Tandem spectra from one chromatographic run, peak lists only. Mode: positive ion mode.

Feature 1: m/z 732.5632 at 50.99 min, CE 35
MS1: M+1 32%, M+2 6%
Peak m/z|abundance
715.1948|0.08
714.4094|0.08
701.2047|0.02
659.4195|0.02
611.3849|0.03
602.3644|0.03
591.5128|0.03
570.4228|1.00
552.3704|0.10
547.3409|0.02
534.3084|0.02
520.2379|0.16
519.4351|0.04
505.5630|0.02
463.0660|0.02
454.3970|0.13
453.4106|0.09
450.8472|0.02

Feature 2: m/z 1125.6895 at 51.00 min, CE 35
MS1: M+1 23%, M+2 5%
Peak m/z|abundance
1107.6990|0.25
1106.8157|0.14
1097.6981|0.04
1096.5186|0.03
1068.6862|0.02
1067.6064|1.00
1066.6628|0.60
1065.7136|0.05
1063.7853|0.02
1039.6938|0.04
1038.7440|0.02
996.6743|0.06
995.6528|0.05
900.5098|0.01
883.6241|0.01
882.4309|0.01
865.5118|0.01
864.5361|0.01

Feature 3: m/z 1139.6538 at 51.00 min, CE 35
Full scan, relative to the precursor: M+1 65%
Peak m/z|abundance
1121.6049|0.40
1111.7599|0.02
1082.5938|0.02
1081.5476|1.00
1053.5590|0.03
1010.6056|0.05
914.5251|0.01
879.4832|0.01

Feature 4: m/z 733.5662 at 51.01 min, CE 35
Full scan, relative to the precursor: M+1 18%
Peak m/z|abundance
716.2867|0.10
715.4432|0.45
697.1858|0.09
695.5049|0.07
648.2980|0.12
647.2989|0.07
622.4135|0.09
621.5218|0.25
612.2225|0.07
594.3198|0.07
571.4999|1.00
570.7060|0.24
553.2874|0.14
552.4910|0.14
520.1747|0.08
463.5295|0.06
363.1700|0.11
361.2565|0.09

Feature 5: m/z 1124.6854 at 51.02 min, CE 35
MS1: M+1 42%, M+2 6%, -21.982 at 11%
Peak m/z|abundance
1106.6440|0.27
1105.6255|0.09
1096.5836|0.04
1095.6100|0.01
1067.6177|0.02
1066.6345|1.00
1065.6500|0.49
1062.7224|0.02
1038.6725|0.05
1037.5657|0.02
995.5598|0.06
994.6499|0.04
898.5272|0.01
882.5426|0.01
864.6362|0.02
863.5493|0.02

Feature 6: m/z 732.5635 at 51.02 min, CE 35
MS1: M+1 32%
Peak m/z|abundance
715.2089|0.02
714.4506|0.10
659.0350|0.06
645.6485|0.02
620.1945|0.03
611.4723|0.04
602.2910|0.02
593.3482|0.02
591.4069|0.02
571.3710|0.03
570.2975|1.00
552.4216|0.17
547.2294|0.04
520.3298|0.12
519.3411|0.03
507.3503|0.02
454.0970|0.11
453.2131|0.06

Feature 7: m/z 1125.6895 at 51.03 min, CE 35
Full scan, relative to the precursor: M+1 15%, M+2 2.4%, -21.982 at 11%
Peak m/z|abundance
1107.6794|0.26
1106.6555|0.25
1097.6912|0.03
1096.6168|0.05
1068.7032|0.01
1067.6379|0.94
1066.6959|1.00
1065.9111|0.11
1063.8975|0.01
1062.7994|0.02
1039.7491|0.03
1038.5712|0.03
996.6715|0.07
995.5980|0.07
949.7928|0.01
900.5945|0.01
899.5706|0.02
864.4528|0.02

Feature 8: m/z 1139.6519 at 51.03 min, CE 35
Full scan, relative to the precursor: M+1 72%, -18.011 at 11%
Peak m/z|abundance
1121.6868|0.38
1121.0248|0.03
1111.5793|0.02
1082.7018|0.01
1081.5903|1.00
1053.5227|0.04
1010.4392|0.05
914.5229|0.01

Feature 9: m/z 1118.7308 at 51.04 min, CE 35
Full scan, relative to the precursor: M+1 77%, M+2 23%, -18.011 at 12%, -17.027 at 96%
Peak m/z|abundance
1091.7739|1.00
1090.5961|0.40
1075.5306|0.35
1008.4661|0.88
1007.5590|0.20
962.6438|0.32
961.9795|0.49
937.6256|0.17
927.3234|0.22
896.6344|0.39
877.3481|0.29
864.5173|0.38
850.0444|0.25
834.1847|0.39
828.7690|0.45
733.9014|0.22
706.5642|0.25
606.3401|0.21

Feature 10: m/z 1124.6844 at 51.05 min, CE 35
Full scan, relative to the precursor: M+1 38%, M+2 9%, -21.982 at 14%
Peak m/z|abundance
1106.6660|0.26
1105.6846|0.22
1096.7168|0.04
1095.6283|0.04
1067.6121|0.02
1066.6626|1.00
1065.6543|0.96
1062.7236|0.01
1061.7117|0.01
1038.6663|0.04
1037.6565|0.04
995.6642|0.06
994.5168|0.08
948.6063|0.01
898.5367|0.01
881.5844|0.01
864.5906|0.02
863.5278|0.01

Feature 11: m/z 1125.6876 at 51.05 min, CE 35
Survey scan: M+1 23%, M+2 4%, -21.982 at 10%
Peak m/z|abundance
1107.6904|0.31
1106.6279|0.10
1097.8264|0.04
1097.0212|0.02
1068.6636|0.01
1067.6100|1.00
1066.5963|0.47
1063.7251|0.02
1039.6714|0.03
1038.6534|0.01
996.5686|0.08
995.6052|0.04
950.5171|0.01
900.6323|0.01
899.5577|0.01
865.5526|0.02
864.5393|0.01

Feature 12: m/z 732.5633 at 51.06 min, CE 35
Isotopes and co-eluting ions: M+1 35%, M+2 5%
Peak m/z|abundance
723.1574|0.02
715.2789|0.03
714.3132|0.07
673.0208|0.02
620.5100|0.02
616.1942|0.05
612.3922|0.02
611.2313|0.02
585.0262|0.02
571.7454|0.02
570.4273|1.00
552.5289|0.09
520.2418|0.06
507.3218|0.02
482.9368|0.02
482.2183|0.03
453.4293|0.09
354.1494|0.02

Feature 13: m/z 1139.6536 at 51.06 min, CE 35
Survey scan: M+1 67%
Peak m/z|abundance
1121.6115|0.37
1111.5929|0.02
1082.6138|0.03
1081.5386|1.00
1053.7375|0.03
1010.6227|0.03
914.6808|0.01

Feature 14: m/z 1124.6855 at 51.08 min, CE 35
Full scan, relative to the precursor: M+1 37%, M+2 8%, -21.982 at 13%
Peak m/z|abundance
1106.6499|0.24
1105.8219|0.09
1096.6633|0.04
1095.7694|0.01
1067.5291|0.02
1066.6428|1.00
1065.6582|0.29
1062.7797|0.01
1038.7083|0.05
995.6272|0.06
994.5547|0.03
899.6750|0.01
898.5342|0.01
864.4144|0.02
863.4991|0.01

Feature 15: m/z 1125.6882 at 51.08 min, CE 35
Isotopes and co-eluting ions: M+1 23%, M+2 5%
Peak m/z|abundance
1107.6873|0.30
1106.6047|0.11
1097.7400|0.04
1096.6093|0.03
1068.6318|0.02
1067.6902|1.00
1066.8058|0.65
1065.9109|0.06
1063.7539|0.03
1039.6770|0.04
1038.7756|0.02
996.6436|0.06
995.6553|0.03
900.5852|0.01
899.4587|0.01
882.5168|0.01
865.5112|0.02
864.4508|0.02

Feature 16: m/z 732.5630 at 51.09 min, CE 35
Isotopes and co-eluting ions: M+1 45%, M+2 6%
Peak m/z|abundance
715.3010|0.02
714.5511|0.10
644.4827|0.02
634.5434|0.02
611.1740|0.07
593.4576|0.04
591.1567|0.02
571.0399|0.01
570.3487|1.00
552.5033|0.07
547.3926|0.01
521.4897|0.01
520.2354|0.07
519.2997|0.03
496.1860|0.02
453.1744|0.06
387.7906|0.02
263.1131|0.01

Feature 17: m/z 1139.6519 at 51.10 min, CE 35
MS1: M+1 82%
Peak m/z|abundance
1121.5803|0.39
1111.6418|0.03
1082.5848|0.02
1081.5649|1.00
1053.5546|0.03
1010.5469|0.03
914.6119|0.01

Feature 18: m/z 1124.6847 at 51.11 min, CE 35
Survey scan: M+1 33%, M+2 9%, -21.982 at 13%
Peak m/z|abundance
1106.6251|0.28
1105.6576|0.14
1096.7318|0.05
1095.6663|0.02
1067.4420|0.03
1066.6489|1.00
1065.8011|0.72
1062.7402|0.01
1038.6157|0.04
1037.7672|0.03
995.5925|0.08
994.5804|0.05
949.6761|0.01
948.5284|0.01
899.5590|0.02
882.5714|0.01
864.6501|0.02
863.4429|0.02

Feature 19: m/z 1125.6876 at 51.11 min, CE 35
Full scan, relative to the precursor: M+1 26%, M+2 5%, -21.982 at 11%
Peak m/z|abundance
1107.6725|0.27
1106.6594|0.16
1097.7517|0.04
1096.6461|0.02
1068.5834|0.01
1067.6365|1.00
1066.6439|0.75
1063.7881|0.02
1062.7479|0.01
1039.7356|0.04
1038.7084|0.02
996.6321|0.07
995.6917|0.05
994.9171|0.01
900.6068|0.01
899.5034|0.02
865.6271|0.02
864.4358|0.02

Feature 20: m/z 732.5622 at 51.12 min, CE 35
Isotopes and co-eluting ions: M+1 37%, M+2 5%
Peak m/z|abundance
715.4393|0.02
714.7437|0.02
714.0042|0.03
706.7481|0.02
700.6601|0.02
695.0435|0.02
688.2664|0.01
650.3829|0.06
615.1818|0.02
610.9911|0.04
605.0934|0.02
570.4204|1.00
552.4301|0.13
534.3431|0.02
520.3759|0.05
454.5553|0.02
327.0175|0.02
294.2983|0.02

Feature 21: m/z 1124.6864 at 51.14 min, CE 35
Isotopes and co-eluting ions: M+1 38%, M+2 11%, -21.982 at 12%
Peak m/z|abundance
1106.6505|0.28
1105.7153|0.18
1096.6869|0.03
1095.6304|0.03
1067.6498|0.02
1066.6576|1.00
1065.6853|0.74
1062.8091|0.01
1061.8376|0.01
1038.6440|0.03
1037.6377|0.03
995.5839|0.07
994.5859|0.06
949.6532|0.01
899.6421|0.01
898.5941|0.02
864.5522|0.02
863.5667|0.02

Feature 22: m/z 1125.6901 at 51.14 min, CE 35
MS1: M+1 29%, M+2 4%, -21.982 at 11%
Peak m/z|abundance
1107.6986|0.17
1106.7261|0.21
1106.0493|0.01
1097.7643|0.02
1096.6589|0.03
1067.6379|0.62
1066.6364|1.00
1063.8208|0.01
1062.7506|0.01
1039.6553|0.02
1038.6460|0.03
996.7277|0.05
995.6630|0.07
994.5642|0.01
899.7058|0.02
864.5609|0.02

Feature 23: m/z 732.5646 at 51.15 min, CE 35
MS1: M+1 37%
Peak m/z|abundance
715.2704|0.06
714.4042|0.09
711.8290|0.02
697.1142|0.02
676.2855|0.01
673.4827|0.04
620.6058|0.02
616.8844|0.01
611.2490|0.04
593.3203|0.01
587.6246|0.01
570.5112|1.00
569.9108|0.10
552.4195|0.09
534.5852|0.01
533.3512|0.03
519.4495|0.02
515.8919|0.01

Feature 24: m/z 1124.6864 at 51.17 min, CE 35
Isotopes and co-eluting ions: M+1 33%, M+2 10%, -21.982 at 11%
Peak m/z|abundance
1106.6437|0.22
1105.7106|0.13
1096.6199|0.05
1095.5305|0.02
1066.5995|1.00
1065.6205|0.55
1062.7845|0.02
1038.5974|0.04
1037.5920|0.02
995.6852|0.06
994.6572|0.05
949.5966|0.01
899.6251|0.01
898.5447|0.01
864.3903|0.02
863.4628|0.02

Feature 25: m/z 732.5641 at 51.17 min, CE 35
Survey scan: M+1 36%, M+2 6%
Peak m/z|abundance
715.2213|0.02
714.3578|0.06
701.5897|0.01
696.6557|0.01
622.5535|0.02
619.8371|0.02
612.3853|0.01
570.4437|1.00
562.4183|0.01
557.3799|0.01
552.4955|0.09
547.0324|0.01
534.2442|0.03
519.1434|0.02
507.2387|0.03
494.5580|0.01
454.3902|0.01

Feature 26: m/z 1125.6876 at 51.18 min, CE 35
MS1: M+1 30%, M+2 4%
Peak m/z|abundance
1107.6479|0.25
1106.6562|0.20
1105.9950|0.02
1097.5503|0.05
1096.6573|0.04
1068.5527|0.01
1067.6128|1.00
1066.5796|0.92
1063.6892|0.02
1039.6310|0.04
1038.7036|0.03
996.6240|0.06
995.6541|0.08
994.5793|0.01
900.3805|0.01
899.5294|0.02
865.5756|0.02
864.4821|0.03

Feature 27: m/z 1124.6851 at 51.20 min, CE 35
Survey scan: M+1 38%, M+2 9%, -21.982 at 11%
Peak m/z|abundance
1106.6045|0.26
1105.6648|0.12
1096.6625|0.03
1095.6605|0.02
1067.6228|0.02
1066.6121|1.00
1065.6433|0.56
1062.7727|0.01
1038.6492|0.03
1037.6689|0.02
995.6042|0.07
994.6182|0.05
898.7113|0.01
882.4410|0.01
864.5638|0.02
863.4766|0.02

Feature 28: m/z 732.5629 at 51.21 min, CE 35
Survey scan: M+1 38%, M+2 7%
Peak m/z|abundance
714.4133|0.02
692.3116|0.01
622.3561|0.02
620.6190|0.01
570.3740|1.00
552.4610|0.09
516.7339|0.02

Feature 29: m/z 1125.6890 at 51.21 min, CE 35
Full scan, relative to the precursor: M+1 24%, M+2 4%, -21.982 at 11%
Peak m/z|abundance
1107.6746|0.28
1106.6523|0.24
1105.9545|0.02
1097.7927|0.04
1096.7104|0.03
1067.6672|0.93
1066.7891|1.00
1066.0553|0.21
1062.7405|0.02
1039.6187|0.04
1038.5520|0.04
996.6340|0.07
995.6866|0.06
994.8000|0.02
900.5706|0.02
899.5566|0.02
865.4709|0.02
864.5647|0.02

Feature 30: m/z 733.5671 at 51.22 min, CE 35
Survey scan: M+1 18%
Peak m/z|abundance
716.3146|0.10
715.3962|0.28
711.2272|0.06
635.6935|0.04
623.3842|0.09
622.2830|0.09
621.5463|0.09
612.3489|0.25
593.3086|0.08
571.4144|1.00
570.2421|0.14
559.8253|0.04
553.5978|0.13
552.5949|0.07
481.3005|0.06
455.5147|0.04
409.1717|0.04
357.3870|0.04

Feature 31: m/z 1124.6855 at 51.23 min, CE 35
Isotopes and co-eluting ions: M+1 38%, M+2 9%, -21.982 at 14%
Peak m/z|abundance
1106.6277|0.22
1105.6846|0.21
1096.6736|0.04
1095.5930|0.03
1067.5198|0.02
1066.5825|1.00
1065.6500|0.91
1062.8175|0.02
1061.6550|0.01
1038.6377|0.04
1037.5988|0.03
995.6450|0.07
994.6161|0.06
949.6240|0.01
948.5844|0.01
898.5826|0.01
864.4708|0.01
863.4939|0.02

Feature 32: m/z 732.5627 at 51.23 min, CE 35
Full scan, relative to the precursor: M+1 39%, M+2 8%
Peak m/z|abundance
714.7681|0.05
701.4672|0.01
622.0500|0.01
570.3806|1.00
552.3464|0.06
534.2679|0.01
504.4562|0.01
491.5638|0.01

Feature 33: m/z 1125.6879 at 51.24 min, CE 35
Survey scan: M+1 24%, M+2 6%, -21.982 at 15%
Peak m/z|abundance
1107.6510|0.25
1106.6105|0.21
1097.7778|0.03
1096.6411|0.03
1067.6216|0.96
1066.5594|1.00
1063.6553|0.01
1039.7012|0.03
1038.6863|0.03
996.6592|0.06
995.6678|0.07
994.8843|0.02
949.6146|0.01
899.4432|0.02
882.5723|0.01
865.5901|0.02
864.4982|0.02

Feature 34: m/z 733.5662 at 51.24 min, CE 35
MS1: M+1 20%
Peak m/z|abundance
716.2327|0.04
715.4050|0.12
686.0541|0.05
653.1660|0.03
647.4097|0.03
627.0618|0.03
623.6401|0.02
622.2794|0.10
621.1411|0.06
612.4930|0.05
593.0129|0.04
572.8453|0.03
571.4180|1.00
570.2457|0.22
553.6100|0.10
535.7551|0.02
453.2321|0.06
323.1261|0.03

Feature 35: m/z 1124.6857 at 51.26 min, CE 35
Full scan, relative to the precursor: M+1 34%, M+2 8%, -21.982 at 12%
Peak m/z|abundance
1106.6362|0.26
1105.6406|0.18
1096.6830|0.04
1095.6486|0.03
1067.7642|0.01
1066.6139|1.00
1065.6201|0.78
1062.7556|0.02
1038.6018|0.04
1037.6432|0.03
995.6123|0.07
994.5305|0.06
949.6575|0.01
948.7668|0.01
899.6010|0.02
898.6071|0.02
864.5878|0.02
863.5107|0.02

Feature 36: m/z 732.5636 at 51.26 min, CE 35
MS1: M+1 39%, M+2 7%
Peak m/z|abundance
714.4324|0.03
610.9744|0.01
570.3566|1.00
552.4843|0.10

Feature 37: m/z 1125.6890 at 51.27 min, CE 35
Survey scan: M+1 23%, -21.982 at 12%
Peak m/z|abundance
1107.6185|0.25
1106.6727|0.08
1097.6102|0.03
1096.8489|0.01
1068.5487|0.02
1067.5793|1.00
1066.5691|0.39
1063.7908|0.02
1039.5779|0.04
1038.4634|0.01
996.6355|0.06
995.7247|0.04
900.5631|0.01
865.5040|0.01
864.4575|0.02

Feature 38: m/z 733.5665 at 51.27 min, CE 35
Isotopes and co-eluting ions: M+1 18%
Peak m/z|abundance
716.4723|0.02
715.6513|0.03
706.4516|0.03
689.3200|0.03
686.3973|0.02
671.6669|0.05
653.4905|0.03
623.3008|0.03
622.2459|0.10
621.4850|0.06
612.5021|0.05
571.4363|1.00
570.7339|0.32
553.4017|0.15
535.5832|0.03
534.9344|0.02
503.0898|0.03
403.7498|0.02

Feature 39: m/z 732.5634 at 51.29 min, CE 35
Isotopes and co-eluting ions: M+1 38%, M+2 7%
Peak m/z|abundance
714.3282|0.04
713.5804|0.01
570.3657|1.00
552.3437|0.13
547.9672|0.01
453.3922|0.01

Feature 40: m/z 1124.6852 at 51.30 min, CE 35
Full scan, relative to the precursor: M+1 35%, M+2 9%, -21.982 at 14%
Peak m/z|abundance
1106.6146|0.25
1105.6434|0.17
1096.7003|0.04
1095.5963|0.03
1067.6030|0.01
1066.6201|1.00
1065.6592|0.78
1062.7584|0.02
1061.6208|0.01
1038.6399|0.04
1037.6294|0.03
995.6991|0.07
994.6056|0.06
949.7351|0.01
899.6012|0.01
898.5182|0.01
864.4686|0.02
863.4967|0.02

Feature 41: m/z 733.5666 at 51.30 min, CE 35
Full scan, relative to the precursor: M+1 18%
Peak m/z|abundance
715.4495|0.08
701.4025|0.02
687.3097|0.03
674.3975|0.03
653.2513|0.07
645.0207|0.02
622.3026|0.07
621.3580|0.05
614.5239|0.02
612.0680|0.02
597.5922|0.02
593.2360|0.02
571.3536|1.00
570.4716|0.28
553.4089|0.12
534.1600|0.03
354.9786|0.02
289.0817|0.02

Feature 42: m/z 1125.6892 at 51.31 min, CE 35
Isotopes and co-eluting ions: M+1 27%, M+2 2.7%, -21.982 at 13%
Peak m/z|abundance
1107.7183|0.23
1106.6475|0.25
1097.7327|0.04
1096.5438|0.03
1067.6372|0.95
1066.6385|1.00
1065.8223|0.10
1063.7566|0.01
1062.8364|0.01
1039.6970|0.03
1038.6531|0.04
996.6892|0.06
995.6771|0.06
994.8469|0.01
950.6379|0.01
899.5752|0.02
865.5068|0.01
864.5569|0.02

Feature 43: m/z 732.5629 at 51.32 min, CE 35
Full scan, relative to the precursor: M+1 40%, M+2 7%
Peak m/z|abundance
714.3540|0.02
570.3865|1.00
552.4803|0.09
534.4338|0.01

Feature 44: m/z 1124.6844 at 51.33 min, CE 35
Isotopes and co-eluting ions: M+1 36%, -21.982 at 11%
Peak m/z|abundance
1106.6635|0.23
1105.6450|0.22
1096.7498|0.03
1095.6074|0.03
1067.6853|0.02
1066.6453|1.00
1065.6600|0.90
1062.6786|0.02
1038.6154|0.04
1037.6455|0.03
995.6610|0.08
994.5989|0.07
948.8141|0.01
899.5243|0.02
898.5062|0.02
881.4106|0.01
864.5327|0.01
863.5134|0.03

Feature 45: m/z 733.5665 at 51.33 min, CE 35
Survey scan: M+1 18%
Peak m/z|abundance
716.4661|0.05
671.4788|0.06
653.4952|0.05
652.8071|0.03
623.5287|0.04
622.4515|0.05
621.7356|0.02
613.2765|0.04
601.5847|0.03
594.4672|0.05
579.5168|0.03
571.3890|1.00
570.4086|0.36
553.2703|0.08
552.6225|0.02
534.5703|0.03
462.2558|0.02
379.3514|0.04

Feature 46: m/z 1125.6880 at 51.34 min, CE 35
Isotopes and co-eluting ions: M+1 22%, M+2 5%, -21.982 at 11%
Peak m/z|abundance
1107.6841|0.27
1106.8079|0.11
1106.0765|0.02
1097.6812|0.03
1096.5203|0.02
1068.6552|0.01
1067.6317|1.00
1066.7515|0.55
1065.9419|0.08
1063.7410|0.02
1039.5807|0.04
1038.6658|0.01
996.7213|0.07
995.6350|0.05
994.4617|0.01
950.6753|0.01
865.4886|0.02
864.4692|0.02

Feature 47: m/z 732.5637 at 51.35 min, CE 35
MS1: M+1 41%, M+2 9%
Peak m/z|abundance
714.4565|0.02
570.4521|1.00
569.8220|0.06
552.4889|0.08
534.4419|0.02

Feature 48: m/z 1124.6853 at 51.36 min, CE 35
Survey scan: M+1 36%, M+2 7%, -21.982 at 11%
Peak m/z|abundance
1106.5957|0.27
1105.6250|0.21
1096.6331|0.04
1095.6364|0.03
1067.5525|0.02
1066.6110|1.00
1065.6886|0.96
1062.7733|0.01
1061.6770|0.01
1038.6473|0.04
1037.6621|0.04
995.5476|0.06
994.5680|0.07
948.6610|0.02
899.5430|0.01
898.5269|0.02
864.4716|0.03
863.4586|0.03

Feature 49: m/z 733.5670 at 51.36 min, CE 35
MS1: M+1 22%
Peak m/z|abundance
716.5369|0.06
715.4142|0.13
697.7981|0.03
685.9349|0.04
653.3022|0.07
641.8159|0.05
621.2845|0.05
612.4622|0.06
575.7993|0.06
571.4687|1.00
570.4342|0.27
553.6091|0.12
552.4874|0.04
535.5007|0.06
487.3112|0.03
482.2612|0.06
453.4160|0.04
290.3622|0.03

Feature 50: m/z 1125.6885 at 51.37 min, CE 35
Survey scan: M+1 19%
Peak m/z|abundance
1107.6848|0.21
1106.6160|0.25
1097.7435|0.03
1096.6606|0.03
1067.6244|0.77
1066.6754|1.00
1065.9629|0.14
1062.6677|0.02
1039.7568|0.03
1038.7189|0.04
996.6255|0.04
995.6633|0.07
994.7974|0.02
950.7220|0.01
949.6583|0.01
899.5747|0.02
865.6317|0.01
864.5729|0.02

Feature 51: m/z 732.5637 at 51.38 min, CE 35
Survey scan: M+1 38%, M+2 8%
Peak m/z|abundance
714.3112|0.02
570.3716|1.00
552.4655|0.09

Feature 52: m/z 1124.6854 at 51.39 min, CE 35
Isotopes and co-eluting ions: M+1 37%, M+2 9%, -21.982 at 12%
Peak m/z|abundance
1106.6843|0.21
1105.9012|0.10
1096.6711|0.03
1067.7040|0.02
1066.6492|1.00
1065.6592|0.38
1062.8224|0.01
1038.6245|0.03
1037.8300|0.01
995.5487|0.07
994.5249|0.03
949.6382|0.02
899.7080|0.02
864.5564|0.02
863.4828|0.02

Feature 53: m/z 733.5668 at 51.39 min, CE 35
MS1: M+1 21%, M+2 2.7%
Peak m/z|abundance
718.4894|0.06
716.5196|0.07
715.3953|0.16
704.6994|0.06
702.2964|0.06
673.6783|0.07
658.8297|0.09
653.5707|0.06
623.4152|0.07
622.3002|0.11
621.6137|0.08
571.3504|1.00
570.2098|0.52
553.4933|0.13
535.2141|0.07
491.2324|0.09
480.2885|0.06
344.2284|0.05

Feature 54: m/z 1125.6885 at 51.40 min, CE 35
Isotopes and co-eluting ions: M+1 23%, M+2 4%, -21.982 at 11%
Peak m/z|abundance
1107.7139|0.26
1106.8236|0.13
1097.7404|0.04
1096.8135|0.02
1067.6810|1.00
1066.8649|0.60
1066.0413|0.10
1063.6392|0.02
1039.6627|0.04
1038.6729|0.02
996.5872|0.07
995.6981|0.04
994.7441|0.02
950.6614|0.02
900.5725|0.01
899.5200|0.01
865.4979|0.02
864.5846|0.02

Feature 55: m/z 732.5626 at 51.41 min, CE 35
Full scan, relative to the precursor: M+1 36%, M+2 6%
Peak m/z|abundance
714.3495|0.02
570.4453|1.00
569.8329|0.07
552.4839|0.11

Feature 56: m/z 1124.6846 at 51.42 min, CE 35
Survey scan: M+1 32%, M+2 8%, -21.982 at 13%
Peak m/z|abundance
1106.6278|0.26
1105.6384|0.19
1096.7162|0.04
1095.5452|0.03
1067.5994|0.02
1066.6417|1.00
1065.6602|0.84
1062.6770|0.02
1038.7695|0.05
1037.6649|0.03
995.6470|0.07
994.5842|0.06
948.6812|0.02
899.6547|0.02
898.5422|0.02
881.5868|0.01
864.5048|0.02
863.4777|0.02

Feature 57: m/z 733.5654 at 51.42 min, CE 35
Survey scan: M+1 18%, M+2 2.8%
Peak m/z|abundance
715.5127|0.22
687.8683|0.08
659.5693|0.11
629.3646|0.06
626.4927|0.04
623.5399|0.06
621.8589|0.15
612.2801|0.18
593.6018|0.07
588.0363|0.04
571.5049|1.00
570.8140|0.68
553.4845|0.13
535.2191|0.13
421.4274|0.05
392.2222|0.03
353.3203|0.03
259.1093|0.05

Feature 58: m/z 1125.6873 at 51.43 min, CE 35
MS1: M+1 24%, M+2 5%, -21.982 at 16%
Peak m/z|abundance
1107.6892|0.24
1106.9412|0.09
1097.5925|0.04
1096.8250|0.01
1068.6655|0.02
1067.6528|1.00
1066.7833|0.42
1065.9681|0.05
1063.7869|0.02
1039.4945|0.04
1038.2775|0.01
996.5515|0.06
995.6655|0.03
995.0646|0.01
865.5618|0.02
864.6093|0.01

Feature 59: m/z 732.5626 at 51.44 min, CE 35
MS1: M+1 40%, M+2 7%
Peak m/z|abundance
714.3815|0.02
570.3516|1.00
552.5877|0.11

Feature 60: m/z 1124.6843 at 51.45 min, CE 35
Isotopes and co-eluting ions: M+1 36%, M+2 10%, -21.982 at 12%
Peak m/z|abundance
1106.5742|0.25
1105.6367|0.16
1096.6522|0.04
1095.6926|0.03
1067.6528|0.02
1066.5813|1.00
1065.6165|0.78
1062.8018|0.02
1061.6807|0.02
1038.7268|0.04
1037.6340|0.02
995.7003|0.06
994.6106|0.07
948.6119|0.01
899.4951|0.02
898.5018|0.02
864.5128|0.02
863.5459|0.02

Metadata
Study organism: Brassica oleracea var. capitata
MS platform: LTQ-FT (Thermo Fisher Scientific)
Sample: tissue: leaf; cultivar: YR Tenkuu; organism: Brassica oleracea var. capitata
Study: Comparison of leaf metabolites among cabbage varieties
